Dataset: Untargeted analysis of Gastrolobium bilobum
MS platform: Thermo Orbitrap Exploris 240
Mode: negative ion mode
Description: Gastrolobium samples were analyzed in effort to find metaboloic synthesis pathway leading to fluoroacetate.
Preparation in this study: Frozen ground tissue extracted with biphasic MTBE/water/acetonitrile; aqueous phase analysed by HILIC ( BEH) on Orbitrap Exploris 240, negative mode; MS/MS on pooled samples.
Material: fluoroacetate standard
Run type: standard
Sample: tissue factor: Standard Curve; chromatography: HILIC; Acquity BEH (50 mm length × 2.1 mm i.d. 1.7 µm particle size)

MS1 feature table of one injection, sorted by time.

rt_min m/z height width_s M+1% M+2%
2.15 100.905 4.7e4 2 - -
2.15 142.982 4.3e4 3 - -
2.15 102.957 9.8e4 22 - -
2.15 411.881 5.7e4 5 - -
2.15 212.882 3.4e4 2 - -
2.16 82.029 3.4e4 2 - -
2.16 383.880 2.7e4 5 - -
2.16 126.881 2.4e4 1 - -
2.16 451.868 2.3e4 2 - -
2.16 66.010 1.1e5 1 - -
2.16 452.850 4.0e4 10 - -
2.16 392.895 5.9e4 4 - -
2.16 168.989 3.4e4 9 - -
2.17 157.012 3.1e4 4 - -
2.17 227.054 4.6e4 2 - -
2.17 100.905 4.3e4 2 - -
2.17 248.952 3.0e4 2 - -
2.17 479.869 2.7e4 1 - -
2.17 182.999 4.3e4 14 - -
2.17 510.882 2.8e4 4 - -
2.17 250.884 2.5e4 2 - -
2.18 68.996 7.0e4 4 - -
2.18 410.865 5.9e4 7 - -
2.18 57.976 4.7e4 2 - -
2.18 231.924 2.8e4 4 - -
2.18 68.002 1.2e5 1 - -
2.18 446.906 3.3e4 7 - -
2.18 121.039 3.3e4 4 - -
2.18 122.023 2.8e4 1 - -
2.18 182.978 5.4e4 2 - -
2.18 190.888 2.8e4 2 - -
2.19 318.952 3.2e4 2 - -
2.19 404.105 2.9e4 1 - -
2.19 256.921 2.5e4 5 - -
2.19 387.115 6.0e4 2 - -
2.19 469.913 3.6e4 3 - -
2.19 187.861 3.1e4 2 - -
2.19 170.944 2.9e4 4 - -
2.19 504.866 2.6e4 1 - -
2.19 104.954 4.0e4 3 - -
2.19 203.088 2.6e4 1 - -
2.20 378.918 6.0e4 11 - -
2.20 236.759 3.9e4 5 - -
2.20 343.894 3.8e4 14 - -
2.20 144.977 3.0e4 1 - -
2.20 176.817 3.0e4 6 - -
2.21 275.906 2.9e4 3 - -
2.21 163.025 2.5e4 2 - -
2.21 262.976 2.4e4 2 - -
2.21 227.060 4.7e4 3 - -
2.21 100.905 4.0e4 2 - -
2.21 346.978 2.4e4 1 - -
2.21 161.884 3.4e4 2 - -
2.21 147.019 2.7e4 1 - -
2.21 322.914 3.1e4 11 - -
2.22 148.919 2.9e4 1 - -
2.22 248.952 2.6e4 1 - -
2.22 244.985 6.6e4 18 - -
2.22 324.908 4.1e4 9 - -
2.22 236.831 3.0e4 3 - -
2.22 68.996 6.8e4 2 - -
2.23 191.056 3.0e4 1 - -
2.23 84.991 2.7e4 6 - -
2.23 271.166 2.8e4 4 - -
2.23 119.947 5.2e4 3 - -
2.23 275.906 3.0e4 7 - -
2.23 184.984 2.4e4 1 - -
2.23 247.960 7.3e4 15 - -
2.23 101.981 3.6e4 16 - -
2.23 203.088 2.7e4 2 - -
2.23 121.039 2.6e4 3 - -
2.24 145.039 2.7e4 1 - -
2.24 478.852 3.7e4 4 - -
2.24 191.932 3.2e4 2 - -
2.24 90.028 2.5e4 1 - -
2.25 79.018 4.0e4 4 - -
2.25 96.020 3.8e4 2 - -
2.25 532.866 3.3e4 8 - -
2.25 174.002 3.8e4 6 - -
2.25 318.873 3.6e4 4 - -
2.25 240.929 3.3e4 1 - -
2.25 238.870 2.6e4 4 - -
2.25 254.926 3.7e4 8 - -
2.25 234.872 2.3e4 1 - -
2.25 386.860 4.5e4 3 - -
2.25 232.944 3.9e4 8 - -
2.25 112.015 3.2e4 3 - -
2.26 164.957 5.0e4 2 - -
2.26 475.886 2.8e4 2 - -
2.26 144.992 2.9e4 1 - -
2.26 68.996 7.1e4 2 - -
2.26 227.060 4.6e4 1 - -
2.27 332.869 2.9e4 5 - -
2.27 144.978 2.4e4 1 - -
2.27 184.984 3.0e4 3 - -
2.27 400.857 2.6e4 1 - -
2.27 68.996 7.2e4 1 - -
2.27 320.887 2.8e4 6 - -
2.28 231.924 2.7e4 1 - -
2.28 182.985 1.3e5 1 - -
2.28 182.978 6.1e4 6 - -
2.28 100.905 4.8e4 5 - -
2.28 264.882 2.3e4 3 - -
2.28 121.039 2.9e4 5 - -
2.28 242.944 7.5e4 14 - -
2.28 114.990 3.3e4 5 - -
2.29 68.996 7.4e4 1 - -
2.29 311.169 2.6e4 3 - -
2.29 176.817 2.4e4 3 - -
2.29 485.842 2.8e4 4 - -
2.29 227.053 2.7e4 1 - -
2.29 398.887 6.1e4 7 - -
2.29 342.877 4.2e4 14 - -
2.29 446.906 2.8e4 1 - -
2.29 145.039 2.6e4 3 - -
2.29 390.872 3.6e4 11 - -
2.29 144.943 2.5e4 4 - -
2.30 310.931 6.8e4 1 - -
2.30 68.996 6.5e4 1 - -
2.30 161.885 2.8e4 1 - -
2.30 332.870 2.6e4 2 - -
2.30 121.016 2.5e4 2 - -
2.30 100.905 5.3e4 3 - -
2.30 327.906 4.1e4 5 - -
2.30 190.842 3.6e4 3 - -
2.31 340.836 3.1e4 3 - -
2.31 256.921 2.6e4 1 - -
2.31 160.038 3.6e4 13 - -
2.31 79.018 3.3e4 3 - -
2.31 419.855 2.4e4 1 - -
2.32 168.989 3.8e4 6 - -
2.32 318.873 2.9e4 4 - -
2.32 164.836 2.6e4 2 - -
2.32 540.821 4.6e4 8 - -
2.32 182.985 1.4e5 2 - -
2.32 160.842 6.2e4 4 - -
2.32 90.985 2.5e4 6 - -
2.33 182.999 6.3e4 11 - -
2.33 191.932 4.4e4 1 - -
2.33 408.823 3.7e4 10 - -
2.33 472.834 7.4e4 13 - -
2.33 404.846 4.9e4 5 - -
2.33 311.169 3.4e4 5 - -
2.33 112.015 2.5e4 3 - -
2.33 386.841 8.1e4 5 - -
2.33 227.057 5.7e4 7 - -
2.33 236.759 3.4e4 6 - -
2.33 388.874 3.0e4 5 - -
2.33 82.029 2.8e4 2 - -
2.33 68.996 7.7e4 3 - -
2.33 182.980 4.9e4 2 - -
2.33 392.896 2.8e4 2 - -
2.34 248.887 5.8e4 4 - -
2.34 340.836 3.0e4 1 - -
2.34 271.166 2.9e4 4 - -
2.34 134.035 2.4e4 3 - -
2.34 325.184 2.4e4 2 - -
2.34 100.905 5.0e4 3 - -
2.34 203.074 2.9e4 7 - -
2.34 197.963 2.5e5 20 - -
2.34 184.984 2.6e4 1 - -
2.35 542.822 6.0e4 3 - -
2.35 134.047 3.4e4 4 - -
2.35 168.989 3.3e4 2 - -
2.35 96.020 3.0e4 1 - -
2.35 464.879 6.7e4 9 - -
2.35 158.979 3.2e4 3 - -
2.35 236.831 3.0e4 1 - -
2.35 238.870 2.8e4 8 - -
2.35 170.871 1.7e5 5 - -
2.35 544.820 4.6e4 6 - -
2.36 396.891 1.5e5 9 - -
2.36 474.834 9.2e4 5 - -
2.36 162.839 7.2e4 8 - -
2.36 182.985 1.3e5 3 - -
2.36 410.825 2.6e4 2 - -
2.36 237.871 2.4e4 3 - -
2.36 388.842 9.5e4 5 - -
2.36 189.858 4.2e4 2 - -
2.36 138.907 2.8e4 5 - -
2.36 234.872 2.7e4 2 - -
2.37 476.833 1.1e5 3 - -
2.37 100.905 7.3e4 1 - -
2.37 546.817 3.4e4 4 - -
2.37 408.847 1.9e5 2 - -
2.37 159.887 8.3e4 5 - -
2.37 198.922 3.2e4 2 - -
2.37 626.760 3.0e4 2 - -
2.37 212.882 2.4e4 2 - -
2.37 209.919 1.7e5 2 - -
2.37 390.841 9.9e4 2 - -
2.37 150.934 9.4e4 2 - -
2.37 492.782 8.0e4 1 - -
2.37 150.916 4.9e4 2 - -
2.37 165.929 4.2e4 2 - -
2.37 346.978 3.7e4 4 - -
2.37 231.924 3.1e4 1 - -
2.37 199.007 3.0e4 8 - -
2.37 480.777 3.0e4 1 - -
2.37 102.934 2.0e5 2 - -
